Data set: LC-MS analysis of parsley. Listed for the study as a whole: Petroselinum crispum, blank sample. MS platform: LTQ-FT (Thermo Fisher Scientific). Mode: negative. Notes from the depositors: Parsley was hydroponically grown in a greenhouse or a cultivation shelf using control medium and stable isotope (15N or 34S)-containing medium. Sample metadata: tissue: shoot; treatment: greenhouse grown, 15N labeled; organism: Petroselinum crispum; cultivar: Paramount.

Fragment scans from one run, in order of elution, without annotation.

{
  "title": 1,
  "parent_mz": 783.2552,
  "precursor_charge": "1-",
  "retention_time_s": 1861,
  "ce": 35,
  "ions": [[765.5125, 83], [764.0635, 96], [753.6248, 110], [739.2700, 59], [738.3781, 86], [707.1592, 108], [679.0623, 310], [653.4106, 56], [645.2266, 136], [593.3038, 89], [580.6041, 66], [563.1735, 999], [562.0352, 75], [561.1610, 90], [555.3105, 59], [505.3220, 59], [483.2001, 56], [431.1398, 108], [419.0294, 86], [351.1406, 960], [315.0347, 110], [247.1704, 94]]
}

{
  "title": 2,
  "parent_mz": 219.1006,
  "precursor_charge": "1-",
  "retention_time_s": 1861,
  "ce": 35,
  "ions": [[200.9522, 21], [147.0589, 108], [88.9565, 999]]
}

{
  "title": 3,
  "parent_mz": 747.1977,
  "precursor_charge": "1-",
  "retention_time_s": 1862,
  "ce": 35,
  "ions": [[315.0704, 999]]
}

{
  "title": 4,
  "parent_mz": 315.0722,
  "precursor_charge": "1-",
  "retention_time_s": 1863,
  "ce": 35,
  "ions": [[225.0186, 100], [207.1176, 46], [195.0843, 46], [181.0215, 39], [179.0430, 28], [164.9989, 145], [163.0331, 79], [152.9217, 999], [152.0685, 434], [151.1063, 71], [137.0242, 31], [135.0435, 68], [108.9934, 101], [107.9325, 59]]
}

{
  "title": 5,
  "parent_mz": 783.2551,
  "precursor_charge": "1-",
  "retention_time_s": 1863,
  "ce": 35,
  "ions": [[765.4008, 81], [753.2318, 46], [740.7281, 110], [678.7862, 174], [676.0538, 54], [662.7607, 46], [661.3701, 157], [625.2110, 68], [621.2756, 70], [563.2535, 845], [558.9521, 63], [514.1726, 77], [489.0901, 234], [467.1749, 66], [431.2797, 78], [366.0446, 46], [351.1371, 999], [349.7195, 79], [333.1777, 163], [315.0597, 111], [291.0444, 198], [281.0297, 81]]
}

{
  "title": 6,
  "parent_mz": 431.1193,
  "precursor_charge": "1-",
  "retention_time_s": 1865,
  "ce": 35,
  "ions": [[387.1771, 20], [311.1024, 44], [299.0743, 257], [293.1846, 64], [281.1446, 33], [191.0714, 40], [179.0121, 84], [137.0043, 999]]
}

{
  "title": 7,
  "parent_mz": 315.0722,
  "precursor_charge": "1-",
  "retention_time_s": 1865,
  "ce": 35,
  "ions": [[225.1178, 93], [207.0201, 35], [195.0482, 45], [180.9855, 36], [179.0106, 22], [165.0212, 152], [162.9454, 82], [152.9556, 999], [152.0434, 407], [151.0886, 55], [135.0276, 83], [109.0411, 84], [107.9788, 64]]
}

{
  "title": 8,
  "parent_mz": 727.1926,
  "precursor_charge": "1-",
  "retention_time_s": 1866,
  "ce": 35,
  "ions": [[710.2047, 392], [709.1751, 999], [685.1469, 26], [624.1851, 42], [623.1888, 102], [580.9609, 23], [405.0104, 63], [387.0279, 70], [321.1328, 59], [303.0099, 41]]
}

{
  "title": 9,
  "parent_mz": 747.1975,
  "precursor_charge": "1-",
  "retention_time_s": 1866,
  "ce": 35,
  "ions": [[431.0374, 30], [315.1323, 999]]
}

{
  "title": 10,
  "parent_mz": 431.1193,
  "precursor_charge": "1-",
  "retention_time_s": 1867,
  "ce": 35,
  "ions": [[387.2140, 40], [311.0763, 40], [299.1325, 200], [293.1799, 36], [191.1205, 42], [178.9848, 95], [136.9377, 999]]
}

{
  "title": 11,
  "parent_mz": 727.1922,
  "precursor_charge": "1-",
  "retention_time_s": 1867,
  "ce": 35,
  "ions": [[710.2000, 354], [709.1535, 999], [624.1354, 42], [623.1332, 124], [405.0344, 71], [387.1725, 69], [321.0683, 63], [303.0306, 35]]
}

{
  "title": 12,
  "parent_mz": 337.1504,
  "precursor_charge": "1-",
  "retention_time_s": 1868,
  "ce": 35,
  "ions": [[322.1362, 47], [319.2144, 999], [305.2751, 70], [303.2220, 41], [295.1466, 53], [293.2285, 126], [291.2356, 747], [277.2072, 247], [275.2481, 48], [263.1433, 166], [259.0308, 72], [193.0983, 48], [189.0863, 568], [178.9182, 56], [175.0035, 60], [170.9665, 63], [169.0596, 40], [164.9240, 56], [160.9926, 65], [156.9937, 147], [127.0983, 53], [101.1053, 63]]
}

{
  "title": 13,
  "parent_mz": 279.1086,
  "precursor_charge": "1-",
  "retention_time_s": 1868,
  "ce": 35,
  "ions": [[178.8741, 34], [159.0424, 59], [142.9984, 31], [130.9504, 31], [118.9661, 44], [116.9370, 999], [112.9647, 61], [101.0351, 49], [88.9235, 44]]
}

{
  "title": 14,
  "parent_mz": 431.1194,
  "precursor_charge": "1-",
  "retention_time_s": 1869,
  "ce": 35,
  "ions": [[387.0415, 35], [311.1660, 45], [299.1195, 218], [293.1681, 68], [281.0918, 37], [268.7583, 25], [191.0855, 41], [179.0130, 108], [136.9925, 999]]
}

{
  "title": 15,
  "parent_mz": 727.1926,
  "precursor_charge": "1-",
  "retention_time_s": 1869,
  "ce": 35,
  "ions": [[710.0862, 492], [709.1217, 999], [685.2233, 25], [624.1134, 65], [623.1562, 118], [405.0240, 73], [388.0457, 28], [387.0137, 85], [321.1176, 67], [303.0417, 38]]
}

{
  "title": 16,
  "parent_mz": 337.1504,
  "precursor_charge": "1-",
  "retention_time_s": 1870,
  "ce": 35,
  "ions": [[319.3086, 676], [303.0039, 48], [295.2979, 64], [293.0609, 118], [291.1758, 999], [279.1927, 102], [277.1602, 318], [275.1057, 56], [263.2673, 181], [259.1197, 35], [234.7497, 43], [193.1762, 49], [189.0903, 507], [179.0573, 39], [174.0490, 33], [171.0551, 57], [164.9450, 117], [160.9625, 194], [156.9720, 101], [129.0042, 62], [126.9769, 60], [112.8919, 108]]
}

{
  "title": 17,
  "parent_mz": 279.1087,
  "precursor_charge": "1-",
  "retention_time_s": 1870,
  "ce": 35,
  "ions": [[178.9800, 32], [159.0565, 49], [143.0373, 28], [118.9679, 70], [116.9863, 999], [113.0730, 69], [101.0207, 70], [88.9853, 50]]
}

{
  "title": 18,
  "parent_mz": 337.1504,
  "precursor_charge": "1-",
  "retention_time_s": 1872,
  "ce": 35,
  "ions": [[322.2675, 47], [319.1962, 899], [295.2488, 49], [291.1192, 999], [279.1852, 89], [277.1756, 575], [263.2014, 199], [237.1156, 113], [219.1607, 48], [193.0384, 65], [189.0889, 727], [178.9893, 72], [173.0111, 51], [170.9160, 106], [165.1973, 76], [161.0495, 141], [158.8478, 51], [157.1032, 46], [143.1628, 68], [129.1322, 60], [118.9871, 73], [112.9199, 71]]
}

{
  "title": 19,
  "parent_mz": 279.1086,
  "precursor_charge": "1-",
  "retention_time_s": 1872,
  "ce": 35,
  "ions": [[161.0718, 23], [159.0768, 64], [142.9797, 30], [130.9641, 21], [118.9921, 47], [116.9954, 999], [113.0207, 71], [100.8898, 66], [88.9593, 47]]
}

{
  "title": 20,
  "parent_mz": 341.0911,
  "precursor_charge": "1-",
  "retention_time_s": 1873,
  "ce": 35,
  "ions": [[309.1624, 30], [295.1981, 160], [281.1023, 56], [254.8946, 30], [249.0169, 176], [236.9290, 54], [221.0896, 81], [209.1256, 31], [207.2093, 124], [179.0308, 999], [178.1906, 183], [160.9981, 871], [159.0648, 331], [148.9557, 184], [143.0152, 717], [135.0879, 63], [130.9866, 276], [128.9300, 31], [125.0234, 107], [119.0056, 741], [113.0396, 918], [100.9987, 458]]
}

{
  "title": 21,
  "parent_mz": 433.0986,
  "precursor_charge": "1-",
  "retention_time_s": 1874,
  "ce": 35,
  "ions": [[415.0389, 655], [389.2420, 70], [387.2181, 23], [343.0874, 27], [301.0396, 999], [299.1734, 23], [283.0872, 99], [257.0797, 212], [239.0156, 104], [223.0925, 38], [178.9912, 55], [169.0306, 60], [167.9843, 225], [167.0746, 65], [150.9980, 23], [149.9926, 86], [148.9560, 25], [138.0131, 21], [137.0458, 49], [125.0110, 33]]
}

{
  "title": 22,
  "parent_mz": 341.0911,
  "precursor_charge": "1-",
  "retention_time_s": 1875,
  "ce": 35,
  "ions": [[323.2170, 116], [311.1141, 31], [297.2590, 40], [295.0683, 131], [263.1238, 29], [249.1245, 160], [221.2792, 40], [209.0690, 38], [207.2214, 42], [178.8428, 999], [177.0508, 52], [160.9384, 642], [159.0258, 165], [148.8301, 133], [143.0499, 533], [135.0779, 45], [131.0003, 350], [129.1496, 28], [125.0879, 79], [118.9530, 872], [112.9948, 671], [101.0339, 447]]
}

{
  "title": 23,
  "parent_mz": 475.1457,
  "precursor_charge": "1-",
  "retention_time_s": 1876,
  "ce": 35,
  "ions": [[457.1612, 999], [439.3176, 129], [431.2246, 44], [430.1126, 26], [415.1585, 428], [413.2655, 74], [395.2456, 106], [369.2184, 81], [357.2115, 53], [343.1740, 48], [339.2160, 71], [337.1625, 40], [299.1541, 115], [293.0966, 25], [281.2070, 49], [233.0679, 44], [214.9976, 52], [193.0289, 21], [174.9434, 190], [173.0983, 141], [157.0181, 183], [142.8786, 36]]
}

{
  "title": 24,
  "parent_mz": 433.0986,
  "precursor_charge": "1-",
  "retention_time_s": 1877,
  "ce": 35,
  "ions": [[415.0929, 606], [389.1625, 69], [387.2740, 22], [343.2483, 32], [301.0789, 999], [299.1107, 22], [297.1672, 22], [283.1492, 90], [257.0887, 207], [239.1404, 111], [223.0563, 37], [178.9666, 38], [169.0837, 72], [168.0308, 250], [167.1351, 65], [151.0774, 21], [150.0593, 72], [149.1919, 23], [137.0255, 29], [124.9911, 40]]
}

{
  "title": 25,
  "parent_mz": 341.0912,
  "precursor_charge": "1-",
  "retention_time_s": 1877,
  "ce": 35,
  "ions": [[323.1674, 110], [311.2477, 37], [295.1148, 46], [293.2949, 25], [280.8170, 73], [249.0861, 185], [221.0954, 36], [206.9991, 45], [179.0316, 999], [161.0975, 776], [159.0221, 252], [148.9511, 186], [142.9740, 724], [135.0433, 40], [130.9318, 268], [125.1056, 64], [119.0355, 959], [114.9999, 25], [112.9389, 739], [107.1103, 22], [101.0209, 660]]
}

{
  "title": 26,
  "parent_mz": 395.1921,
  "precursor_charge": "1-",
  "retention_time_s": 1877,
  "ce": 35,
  "ions": [[377.3057, 373], [365.1837, 21], [351.2654, 70], [349.2270, 999], [345.1336, 34], [343.1110, 71], [335.3730, 34], [319.1934, 25], [310.9140, 25], [305.2339, 66], [299.2408, 31], [293.0508, 60], [275.0349, 49], [274.1684, 31], [233.1974, 448], [230.8062, 55], [226.9582, 23], [215.2228, 346], [178.9845, 55], [160.9776, 37], [153.0332, 39]]
}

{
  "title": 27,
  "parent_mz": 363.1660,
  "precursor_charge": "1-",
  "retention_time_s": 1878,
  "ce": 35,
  "ions": [[345.3134, 32], [327.2637, 49], [319.1156, 77], [201.0446, 999], [183.0559, 67], [179.0020, 86], [165.1402, 115], [161.0172, 244], [158.8726, 41], [153.0252, 36], [147.0520, 204], [143.0233, 42], [134.9903, 61], [131.0125, 27], [112.9179, 135]]
}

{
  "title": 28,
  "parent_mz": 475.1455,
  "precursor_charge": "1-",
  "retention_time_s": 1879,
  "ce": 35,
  "ions": [[457.2368, 999], [439.2508, 163], [415.2027, 326], [413.1684, 128], [395.2245, 116], [369.1141, 109], [357.3013, 62], [339.1597, 75], [337.1562, 30], [299.1720, 201], [281.1003, 33], [233.0829, 26], [215.0773, 72], [191.0456, 50], [175.0737, 190], [173.0563, 134], [156.9092, 132]]
}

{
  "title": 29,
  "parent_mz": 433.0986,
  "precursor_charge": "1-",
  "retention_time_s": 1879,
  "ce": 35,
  "ions": [[415.1816, 624], [389.0614, 64], [371.1508, 22], [343.1732, 24], [301.1440, 999], [283.0660, 74], [257.0983, 201], [239.1703, 116], [223.0936, 36], [179.0370, 56], [169.1225, 68], [168.0571, 262], [167.0135, 62], [151.0784, 23], [150.0136, 87], [125.0485, 33]]
}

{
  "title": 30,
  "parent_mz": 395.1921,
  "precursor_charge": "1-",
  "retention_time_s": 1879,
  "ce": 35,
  "ions": [[377.2124, 138], [351.0006, 73], [349.2622, 999], [343.1523, 102], [335.1398, 59], [305.1682, 22], [295.3173, 20], [293.0379, 34], [263.0772, 66], [233.0489, 165], [215.0948, 95], [171.1854, 26], [161.1445, 31], [142.9738, 28]]
}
